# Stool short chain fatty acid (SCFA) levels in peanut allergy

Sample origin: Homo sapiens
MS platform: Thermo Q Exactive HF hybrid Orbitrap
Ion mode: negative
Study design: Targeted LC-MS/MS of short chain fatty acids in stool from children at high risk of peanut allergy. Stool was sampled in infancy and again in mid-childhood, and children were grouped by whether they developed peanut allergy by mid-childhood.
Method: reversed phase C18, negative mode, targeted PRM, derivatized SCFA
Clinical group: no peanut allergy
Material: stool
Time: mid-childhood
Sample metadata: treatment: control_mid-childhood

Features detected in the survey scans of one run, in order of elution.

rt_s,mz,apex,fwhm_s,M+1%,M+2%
493,362.9411,8.4e3,7,-,-
493,369.0191,6.8e3,12,-,-
493,459.1469,1.6e4,3,-,-
493,190.9929,1.3e4,1,-,-
493,156.8939,8.3e3,27,-,-
493,399.9200,8.2e3,31,-,-
494,203.8439,1.1e4,60,-,-
494,250.1448,9.4e3,58,-,-
494,283.9469,9.3e3,42,-,-
494,155.8647,7.2e3,2,-,-
494,333.9382,6.5e3,11,-,-
494,488.8288,6.4e3,4,-,-
494,162.8382,1.2e4,42,-,-
494,185.0061,7.7e3,24,-,-
494,342.8249,7.0e3,19,-,-
494,227.9663,7.0e3,3,-,-
494,226.8995,6.9e3,3,-,-
494,277.9950,6.5e3,11,-,-
494,151.0002,6.6e3,2,-,-
495,331.9522,7.3e3,4,-,-
495,191.0184,6.8e3,4,-,-
495,322.1601,2.2e4,4,-,-
495,356.8307,1.3e4,61,-,-
495,307.8906,9.5e3,29,-,-
495,329.9551,8.6e3,14,-,-
495,424.8184,6.6e3,12,-,-
495,275.9061,7.1e3,5,-,-
495,445.1116,8.8e3,2,-,-
495,259.9338,6.9e3,4,-,-
496,235.8609,2.2e4,4,-,-
496,212.9104,8.2e3,14,-,-
496,230.9086,7.4e3,5,-,-
496,184.8949,7.0e3,8,-,-
496,314.8740,6.6e3,7,-,-
496,190.9931,1.4e4,16,-,-
496,170.9865,1.2e4,4,-,-
496,264.9873,6.6e3,3,-,-
496,322.9773,6.4e3,4,-,-
496,307.8749,7.4e3,22,-,-
496,429.8598,5.9e3,3,-,-
496,322.8868,7.6e3,13,-,-
497,154.9178,7.5e3,11,-,-
497,155.8647,5.9e3,2,-,-
497,327.8593,5.8e3,4,-,-
497,325.9011,7.4e3,15,-,-
497,228.9633,7.2e3,13,-,-
497,249.9637,7.1e3,17,-,-
497,228.1603,2.7e4,5,-,-
497,393.0820,2.5e4,3,-,-
497,343.0223,9.0e3,8,-,-
497,388.0901,7.2e3,2,-,-
497,226.8999,7.0e3,5,-,-
497,326.0917,6.9e3,3,-,-
497,352.8722,6.7e3,8,-,-
497,329.0430,6.0e3,2,-,-
497,219.0047,5.9e3,6,-,-
498,361.0711,1.2e4,3,-,-
498,271.0412,6.0e3,3,-,-
498,299.0264,2.3e4,2,-,-
498,363.0426,9.3e3,2,-,-
498,164.8964,6.4e3,3,-,-
498,420.8413,1.5e4,69,-,-
498,209.9207,1.1e4,7,-,-
498,219.8622,1.1e4,60,-,-
498,248.0675,8.4e3,3,-,-
499,280.0939,1.7e4,4,-,-
499,295.0410,6.4e3,4,-,-
499,150.9459,7.7e3,29,-,-
499,221.8421,7.2e3,7,-,-
499,222.9108,6.9e3,4,-,-
499,166.9260,8.7e3,17,-,-
499,261.0163,8.0e3,3,-,-
499,301.0316,6.8e3,3,-,-
500,165.8935,2.3e4,61,-,-
500,253.8606,1.6e4,60,-,-
500,271.0411,7.7e3,12,-,-
500,160.9346,2.2e4,61,-,-
500,332.9979,6.8e3,5,-,-
500,224.9210,7.9e3,12,-,-
500,159.9382,6.5e3,2,-,-
500,191.0188,5.9e3,2,-,-
501,297.0003,7.9e3,5,-,-
501,164.8963,7.2e3,2,-,-
501,155.9305,6.1e3,3,-,-
501,251.0511,5.9e3,5,-,-
501,218.9882,2.0e4,8,-,-
501,252.9942,7.2e3,16,-,-
501,200.9190,7.2e3,10,-,-
501,227.0309,6.3e3,4,-,-
501,174.9968,1.2e4,10,-,-
501,278.9899,7.9e3,13,-,-
501,181.0110,6.0e3,6,-,-
501,235.8606,2.2e4,4,-,-
501,181.0089,8.2e3,32,-,-
501,226.9002,7.2e3,5,-,-
501,264.9873,6.3e3,2,-,-
501,298.8874,6.2e3,3,-,-
502,170.9866,1.0e4,3,-,-
502,209.9206,1.0e4,4,-,-
502,481.0132,8.0e3,7,-,-
502,345.0179,7.6e3,4,-,-
502,220.9840,7.6e3,16,-,-
502,355.0035,7.2e3,9,-,-
502,185.0271,6.1e3,3,-,-
502,154.0136,5.9e3,6,-,-
502,241.8918,1.6e4,62,-,-
502,173.8284,2.7e4,59,-,-
502,173.0024,2.4e4,104,-,-
502,257.0016,6.6e3,2,-,-
502,352.1745,1.3e4,3,-,-
502,213.1128,8.4e3,7,-,-
503,235.9918,2.0e4,2,-,-
503,251.8635,1.5e4,59,-,-
503,379.1933,1.1e4,2,-,-
503,443.8655,1.1e4,59,-,-
503,170.9865,1.1e4,2,-,-
503,362.9411,7.5e3,6,-,-
503,348.9930,7.4e3,2,-,-
503,333.0380,6.6e3,3,-,-
503,329.0430,5.9e3,4,-,-
503,279.0098,5.8e3,4,-,-
503,427.0410,7.7e3,13,-,-
503,186.9817,7.0e3,3,-,-
503,343.0026,6.1e3,3,-,-
503,315.1913,1.4e4,2,-,-
503,174.9980,9.9e3,3,-,-
503,272.8989,8.5e3,41,-,-
503,409.0142,6.5e3,8,-,-
504,262.8512,9.4e3,58,-,-
504,243.9468,8.6e3,43,-,-
504,368.1656,7.2e3,2,-,-
504,233.9465,1.1e4,59,-,-
504,389.0063,6.3e3,2,-,-
504,222.9107,6.0e3,4,-,-
504,164.8964,5.9e3,2,-,-
504,239.0922,2.4e4,13,-,-
504,322.1600,1.8e4,5,-,-
504,304.9174,9.0e3,34,-,-
504,453.0934,7.7e3,2,-,-
504,354.9836,6.7e3,5,-,-
505,324.8587,7.2e3,20,-,-
505,255.0061,7.5e3,1,-,-
505,393.0195,6.2e3,4,-,-
505,361.8724,1.4e4,62,-,-
505,433.8716,7.4e3,17,-,-
505,321.9037,7.2e3,6,-,-
505,242.0136,7.1e3,7,-,-
505,403.0216,6.0e3,2,-,-
505,365.0077,5.8e3,2,-,-
506,209.9206,9.5e3,3,-,-
506,159.0653,7.9e3,6,-,-
506,333.0379,7.0e3,2,-,-
506,188.9325,6.0e3,8,-,-
506,388.1709,1.5e4,4,-,-
506,238.0467,7.8e3,4,-,-
506,164.8958,7.3e3,3,-,-
506,226.9004,7.1e3,3,-,-
506,196.9213,1.6e4,63,-,-
506,235.8610,2.2e4,4,-,-
506,227.0109,8.0e3,34,-,-
506,311.0162,8.0e3,12,-,-
506,254.9169,6.4e3,10,-,-
507,265.1082,7.9e3,7,-,-
507,342.0075,6.7e3,5,-,-
507,151.0391,6.7e3,9,-,-
507,164.9960,6.6e3,3,-,-
507,306.0732,1.7e4,3,-,-
507,208.0723,7.2e3,9,-,-
507,191.0190,6.3e3,8,-,-
507,223.2011,1.0e4,3,-,-
507,435.9718,8.4e3,3,-,-
507,297.0167,6.9e3,16,-,-
507,164.8963,6.4e3,3,-,-
507,368.0865,2.5e4,3,-,-
507,414.0921,1.4e4,3,-,-
507,446.0299,9.8e3,2,-,-
507,275.9061,8.9e3,23,-,-
507,221.9025,8.2e3,46,-,-
507,213.8727,7.7e3,16,-,-
507,329.0431,7.6e3,11,-,-
507,346.9973,7.4e3,26,-,-
507,433.9743,7.0e3,2,-,-
507,251.0511,6.7e3,2,-,-
508,418.0351,1.9e4,3,-,-
508,201.1127,1.4e4,17,-,-
508,396.9893,1.0e4,2,-,-
508,409.0507,6.3e3,3,-,-
508,259.8560,6.0e3,3,-,-
508,309.8564,1.3e4,62,-,-
508,488.8288,6.6e3,6,-,-
508,185.0271,5.9e3,6,-,-
508,209.9205,9.5e3,4,-,-
508,377.0078,6.5e3,8,-,-
509,218.9883,1.8e4,5,-,-
509,310.1602,1.4e4,2,-,-
509,168.8354,1.6e4,59,-,-
509,322.8868,9.9e3,35,-,-
509,174.9969,9.4e3,2,-,-
509,201.9318,8.7e3,52,-,-
509,369.0192,7.4e3,5,-,-
